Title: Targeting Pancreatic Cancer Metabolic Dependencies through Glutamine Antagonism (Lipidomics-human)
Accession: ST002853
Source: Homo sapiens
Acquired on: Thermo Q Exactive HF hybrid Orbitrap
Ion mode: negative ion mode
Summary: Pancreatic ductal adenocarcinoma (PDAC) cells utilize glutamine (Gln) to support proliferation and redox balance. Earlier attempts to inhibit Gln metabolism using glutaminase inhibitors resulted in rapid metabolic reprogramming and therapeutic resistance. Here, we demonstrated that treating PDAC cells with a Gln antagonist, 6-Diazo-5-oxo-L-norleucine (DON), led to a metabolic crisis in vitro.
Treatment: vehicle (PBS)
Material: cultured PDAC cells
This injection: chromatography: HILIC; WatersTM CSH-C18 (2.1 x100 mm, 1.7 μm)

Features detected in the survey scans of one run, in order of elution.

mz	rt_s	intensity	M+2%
311.168	5	3.1e5	-
116.927	7	6.0e7	-
194.905	7	1.9e7	-
94.979	7	9.1e6	-
117.927	7	6.9e6	-
84.008	7	3.3e6	-
174.040	7	3.2e6	-
114.933	7	2.9e6	-
128.034	7	2.6e6	-
100.984	7	2.2e6	-
162.959	7	1.4e6	-
96.959	7	1.4e6	-
80.011	7	6.7e5	-
126.030	7	5.6e5	-
179.055	7	5.0e5	-
281.248	7	4.2e5	-
122.966	7	3.5e5	-
96.968	7	3.3e5	-
228.931	7	3.3e5	-
156.942	7	3.1e5	-
188.938	7	2.5e5	-
95.979	7	2.2e5	-
121.465	7	1.5e5	-
222.914	7	1.4e5	-
204.912	7	1.4e5	-
121.510	7	1.3e5	-
244.905	7	1.3e5	-
77.741	7	1.3e5	-
253.216	7	1.2e5	-
90.970	9	2.3e6	-
130.086	9	1.7e6	-
255.233	9	1.3e6	-
219.175	9	1.2e6	-
116.071	9	5.8e5	-
88.039	9	4.4e5	-
283.264	9	4.1e5	-
134.046	9	3.9e5	-
102.055	9	3.8e5	-
87.044	9	3.5e5	-
80.964	9	2.7e5	-
85.028	9	1.2e5	-
150.001	9	1.1e5	-
112.050	10	3.6e6	14
157.122	10	2.1e6	-
93.000	10	8.1e5	-
101.060	10	7.2e5	-
93.033	10	6.7e5	-
143.107	10	6.5e5	-
233.154	10	6.4e5	-
115.075	10	3.9e5	-
215.009	10	3.7e5	-
98.024	10	3.1e5	-
171.019	10	1.9e5	-
73.028	10	1.5e5	-
165.040	10	1.4e5	-
135.044	10	1.4e5	-
129.091	10	1.4e5	-
171.138	10	1.3e5	-
91.021	12	2.3e6	-
146.024	12	2.2e5	-
74.990	15	2.2e5	-
162.959	18	1.5e5	-
106.060	21	1.5e5	-
83.024	24	8.3e5	-
136.050	24	2.3e5	-
159.067	24	2.0e5	-
122.035	25	1.8e5	-
132.056	30	1.4e6	-
171.067	30	4.2e5	-
118.040	30	4.0e5	-
148.051	30	3.3e5	-
136.050	30	3.3e5	-
105.045	30	3.2e5	-
159.067	30	2.3e5	-
106.059	30	1.7e5	-
123.055	30	1.6e5	-
150.066	30	1.6e5	-
134.035	30	1.4e5	-
175.062	30	1.1e5	-
106.020	32	2.1e5	-
106.060	33	1.5e5	-
157.051	36	3.2e5	-
186.078	36	2.6e5	4
147.066	36	2.2e5	-
96.055	36	1.1e5	-
124.050	40	1.2e5	-
106.060	41	1.7e5	-
106.020	45	1.6e5	-
157.123	46	1.2e5	-
162.959	50	1.4e5	-
106.020	57	1.4e5	-
90.009	67	2.0e5	-
106.020	67	1.6e5	-
162.959	69	1.1e5	-
106.040	73	9.8e6	1
107.035	73	4.7e6	25
145.051	73	9.1e5	1
131.035	73	7.6e5	-
121.051	73	7.4e5	-
91.029	73	6.4e5	-
133.051	73	5.1e5	-
92.024	73	4.8e5	-
82.040	73	4.3e5	-
110.035	73	3.2e5	-
81.045	73	2.4e5	-
108.019	73	1.2e5	-
163.062	75	4.5e5	-
122.035	75	2.1e5	-
159.067	75	2.1e5	-
120.055	79	5.1e5	-
130.040	79	4.2e5	4
157.051	79	3.4e5	-
175.062	79	1.1e5	-
171.067	94	2.3e5	-
147.066	94	1.2e5	-
150.066	94	1.1e5	-
106.060	102	1.2e5	-
118.040	114	2.2e5	-
159.067	114	1.4e5	-
122.035	114	1.1e5	-
106.020	117	1.3e5	-
172.957	120	2.3e5	-
162.959	122	1.5e5	-
106.059	125	1.3e5	-
106.020	128	1.2e5	-
166.053	129	8.4e5	-
106.060	140	1.3e5	-
106.020	141	1.2e5	-
863.561	143	1.3e5	10
861.546	145	1.9e5	-
760.509	145	1.5e5	-
339.314	145	1.4e5	-
773.531	145	1.3e5	-
183.010	147	4.2e5	-
339.088	147	1.9e5	-
121.464	147	1.3e5	-
885.546	147	1.2e5	-
339.199	148	1.9e7	3
325.080	148	3.0e5	-
485.281	148	1.9e5	-
353.214	148	1.7e5	-
747.516	148	1.5e5	-
835.531	148	1.5e5	16
77.763	148	1.4e5	-
742.537	148	1.4e5	-
367.231	148	1.1e5	-
833.516	148	1.1e5	-
325.184	150	3.3e7	3
183.011	150	6.4e5	7
339.231	150	5.6e5	-
820.568	150	4.0e5	-
846.583	150	2.6e5	22
421.225	150	2.5e5	-
339.311	150	2.4e5	-
121.512	150	2.2e5	-
819.556	150	1.8e5	-
766.520	150	1.8e5	-
337.183	150	1.7e5	-
536.503	150	1.5e5	-
336.326	150	1.4e5	-
339.084	150	1.4e5	-
265.147	150	1.3e5	-
764.503	150	1.2e5	-
311.168	152	4.8e7	3
283.264	152	1.2e7	1
297.246	152	2.3e5	-
121.467	152	2.3e5	-
77.742	152	1.9e5	-
716.521	152	1.6e5	-
121.489	152	1.5e5	-
77.777	152	1.3e5	-
485.955	152	1.3e5	-
77.730	152	1.2e5	-
213.089	152	1.2e5	-
121.534	152	1.2e5	-
806.588	152	1.1e5	-
790.521	152	1.1e5	-
297.153	154	1.9e7	3
281.248	154	4.3e6	-
792.537	154	5.2e5	16
311.072	154	4.1e5	11
323.168	154	3.1e5	-
255.161	154	2.5e5	-
269.248	154	1.4e5	-
90.008	154	1.4e5	-
121.511	154	1.3e5	-
283.180	154	1.2e5	-
121.446	154	1.1e5	-
311.067	156	4.7e5	9
309.153	156	3.7e5	-
255.306	156	3.3e5	-
818.552	156	2.9e5	-
283.137	156	2.5e5	-
277.216	156	2.3e5	-
297.058	156	2.0e5	-
77.764	156	1.9e5	-
714.505	156	1.8e5	-
778.557	156	1.7e5	-
77.775	156	1.3e5	-
301.253	156	1.3e5	-
277.143	156	1.1e5	-
255.232	157	2.6e7	1
326.306	157	1.2e7	1
279.232	157	2.9e6	-
253.217	157	7.5e5	-
374.244	157	6.5e5	-
311.265	157	3.9e5	-
295.137	157	3.5e5	-
297.243	157	2.8e5	-
121.468	157	2.0e5	-
77.742	157	1.7e5	-
305.175	157	1.7e5	-
249.152	157	1.4e5	-
283.176	157	1.4e5	-
77.776	157	1.3e5	-
281.121	157	1.3e5	-
121.513	157	1.3e5	-
312.290	157	1.3e5	-
241.216	157	1.2e5	-
121.490	157	1.1e5	-
227.201	159	1.2e6	-
77.765	159	1.9e5	-
121.445	159	1.1e5	-
257.175	161	1.0e6	-
295.227	161	3.5e5	-
255.307	161	2.9e5	-
236.105	161	2.1e5	-
118.040	161	1.9e5	-
106.059	161	1.6e5	-
221.154	161	1.5e5	-
121.466	161	1.5e5	-
326.412	161	1.2e5	-
298.275	163	4.1e6	1
299.201	163	3.5e6	1
293.175	163	2.4e6	-
199.170	163	5.8e5	-
303.232	164	9.4e5	-
219.175	164	5.3e5	-
270.243	164	1.5e5	-
265.108	164	1.2e5	-
239.059	164	1.1e5	-
106.020	166	1.3e5	-
132.055	168	7.7e5	-
171.067	168	2.1e5	-
147.067	168	1.1e5	-
171.138	169	2.4e5	-
298.144	169	1.4e5	-
157.122	171	5.1e5	-
227.071	171	2.9e5	-
149.096	173	1.5e6	-
163.075	174	2.7e6	-
227.122	174	6.7e5	2
165.040	174	3.6e5	-
223.181	174	1.8e5	-
185.111	174	1.2e5	-
148.052	176	1.7e6	-
305.118	180	7.8e5	-
133.065	180	3.5e5	-
165.091	182	2.4e5	-
82.040	184	2.7e5	-
110.035	184	1.3e5	-
242.175	184	1.1e5	-
109.039	185	6.4e5	-
163.062	185	1.7e5	-
145.051	186	4.5e5	-
131.035	186	3.6e5	-
157.051	186	1.7e5	-
118.040	186	1.6e5	-
199.126	187	2.0e5	-
105.044	187	1.3e5	-
93.033	190	2.4e6	-
164.977	190	2.0e6	1
227.071	190	4.3e5	-
194.988	190	3.5e5	-
199.076	192	1.4e7	-
207.011	193	2.3e5	-
237.124	194	4.0e5	-
129.054	196	2.9e6	-
236.092	196	8.9e5	-
202.108	197	9.3e5	-
112.984	200	6.1e7	-
68.995	200	1.6e7	-
146.024	203	1.1e6	-
112.963	203	9.7e5	-
213.963	203	7.0e5	4
68.984	203	3.3e5	-
68.985	204	1.5e5	-
113.006	206	1.1e6	-
202.028	208	5.3e5	2
134.006	208	1.8e5	-
121.028	212	2.2e6	-
150.001	215	3.6e6	2
149.000	217	5.6e5	-
165.939	219	1.0e5	-
166.016	220	1.2e5	10
165.978	224	8.0e6	9
172.990	227	4.3e5	2
112.050	240	2.2e5	-
353.048	242	1.3e5	-
145.051	245	3.7e5	-
92.024	245	1.9e5	-
133.051	245	1.5e5	-
163.062	245	1.5e5	-
120.055	264	1.5e5	-
116.927	265	1.6e5	-
132.056	269	5.0e5	-
131.035	269	3.4e5	-
121.051	269	3.1e5	-
130.040	269	1.5e5	-
118.040	269	1.3e5	-
105.045	269	1.1e5	-
90.009	269	1.0e5	-
171.067	276	1.2e5	-
109.039	290	4.3e5	-
83.024	290	3.1e5	-
91.029	290	2.7e5	-
107.043	290	1.9e5	-
82.040	290	1.4e5	-
80.964	309	1.5e5	-
133.991	310	9.5e5	2
168.066	311	4.0e5	-
163.062	315	1.3e5	-
165.978	325	1.9e5	-
250.995	325	1.1e5	-
166.017	329	1.2e7	4
165.978	335	1.9e5	-
192.033	342	1.1e5	-
288.071	348	1.2e5	-
134.074	348	1.0e5	-
134.018	349	1.0e5	-
134.046	352	5.4e6	-
134.074	355	1.0e5	-
132.011	356	1.6e5	-
136.018	356	1.0e5	-
110.974	363	2.6e5	-
218.103	365	2.0e6	-
166.053	367	9.3e5	-
124.006	369	1.4e6	2
130.050	382	2.9e5	-
88.039	382	1.3e5	-
190.071	384	9.3e5	-
146.045	384	1.8e5	-
181.050	386	2.7e6	-
82.953	386	8.2e5	-
84.950	386	2.8e5	-
116.927	386	1.3e5	-
156.942	394	1.3e5	-
109.039	400	1.1e5	-
111.019	402	9.9e5	-
243.062	402	3.4e5	-
166.017	403	1.9e5	-
112.984	403	1.5e5	-
164.035	404	2.5e5	-
306.057	406	2.9e5	-
164.109	407	1.1e5	-
164.035	408	3.0e5	-
408.140	408	1.1e5	-
160.060	410	8.9e5	-
147.044	410	2.3e5	-
164.032	410	1.2e5	-
164.071	412	8.8e6	-
351.132	412	1.1e5	-
174.098	414	3.5e6	-
338.036	414	1.5e5	-
173.095	414	1.2e5	-
89.038	417	4.7e5	-
89.023	421	2.7e7	-
187.041	422	7.8e5	-
146.045	422	5.1e5	-
270.975	422	2.0e5	-
89.038	427	4.6e5	-
172.957	429	1.6e6	-
154.946	429	7.1e5	-
232.924	429	1.4e5	-
156.942	430	1.2e5	-
89.038	431	2.0e5	-
187.041	432	7.4e5	-
107.035	434	5.0e5	-
146.965	444	3.1e6	-
217.082	444	2.1e5	-
128.060	445	2.2e5	-
130.112	445	1.3e5	-
225.925	445	1.1e5	-
131.089	447	3.7e5	-
128.008	447	3.0e5	-
125.046	447	1.7e5	-
130.059	447	1.3e5	-
320.084	448	1.1e6	1
257.088	448	4.4e5	-
130.113	450	1.0e5	-
128.034	453	2.3e7	-
213.012	453	6.6e5	-
134.048	453	5.7e5	-
150.016	454	5.3e5	-
128.060	456	4.4e5	-
279.059	457	3.4e5	-
128.008	457	3.2e5	-
190.009	457	1.0e5	-
302.000	459	1.2e5	-
267.073	460	8.8e5	-
